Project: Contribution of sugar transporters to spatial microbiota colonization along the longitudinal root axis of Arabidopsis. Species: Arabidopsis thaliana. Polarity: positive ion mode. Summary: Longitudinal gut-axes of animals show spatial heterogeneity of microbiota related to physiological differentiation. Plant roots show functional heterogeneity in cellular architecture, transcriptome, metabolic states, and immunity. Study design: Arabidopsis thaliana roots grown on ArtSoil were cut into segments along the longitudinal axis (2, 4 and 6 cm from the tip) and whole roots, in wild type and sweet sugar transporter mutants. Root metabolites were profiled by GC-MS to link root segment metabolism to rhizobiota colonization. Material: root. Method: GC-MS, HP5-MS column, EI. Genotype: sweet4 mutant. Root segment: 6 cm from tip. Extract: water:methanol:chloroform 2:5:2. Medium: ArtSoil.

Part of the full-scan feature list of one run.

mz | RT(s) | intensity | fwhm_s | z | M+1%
117.0 | 1012 | 1.8e4 | 6 | - | -
339.3 | 1014 | 1.9e4 | 2 | 1 | 27
314.3 | 1015 | 1.9e4 | 2 | 1 | 29
79.1 | 1015 | 3.2e4 | 2 | - | -
333.1 | 1018 | 3.7e4 | 2 | 1 | 33
357.2 | 1020 | 2.9e4 | 2 | 1 | 31
117.0 | 1023 | 5.6e5 | 2 | 1 | 10
132.0 | 1023 | 3.4e5 | 2 | - | -
73.1 | 1023 | 3.0e5 | 2 | 1 | 11
129.0 | 1023 | 2.4e5 | 2 | 1 | 13
145.1 | 1023 | 2.3e5 | 2 | 1 | 14
75.0 | 1023 | 2.2e5 | 2 | 1 | 7
131.0 | 1023 | 8.7e4 | 2 | - | -
133.0 | 1023 | 7.3e4 | 2 | - | -
69.1 | 1023 | 4.5e4 | 2 | - | -
97.1 | 1023 | 3.2e4 | 2 | - | -
83.1 | 1023 | 3.1e4 | 2 | - | -
116.1 | 1023 | 2.9e4 | 2 | - | -
257.2 | 1023 | 2.8e4 | 2 | 1 | 24
95.1 | 1023 | 2.7e4 | 2 | - | -
159.1 | 1023 | 2.6e4 | 2 | 1 | 17
98.1 | 1023 | 2.3e4 | 2 | - | -
71.1 | 1023 | 1.9e4 | 2 | - | -
134.0 | 1023 | 1.9e4 | 2 | - | -
111.1 | 1023 | 1.8e4 | 2 | - | -
341.3 | 1023 | 7.7e5 | 2 | 1 | 27
356.3 | 1023 | 1.1e5 | 2 | 1 | 27
201.1 | 1023 | 8.5e4 | 2 | 1 | 20
313.3 | 1023 | 4.9e4 | 2 | 1 | 28
297.3 | 1023 | 4.5e4 | 1 | 1 | 26
185.1 | 1023 | 2.8e4 | 2 | 1 | 17
187.1 | 1023 | 2.8e4 | 2 | - | -
81.1 | 1023 | 2.2e4 | 2 | - | -
143.0 | 1023 | 2.1e4 | 2 | - | -
299.1 | 1026 | 6.7e4 | 2 | 1 | 26
227.0 | 1026 | 5.4e4 | 2 | 1 | 21
315.1 | 1026 | 4.5e4 | 2 | 1 | 25
211.0 | 1026 | 3.8e4 | 2 | 1 | 15
243.1 | 1026 | 3.4e4 | 3 | - | -
191.1 | 1026 | 2.1e4 | 2 | 1 | 19
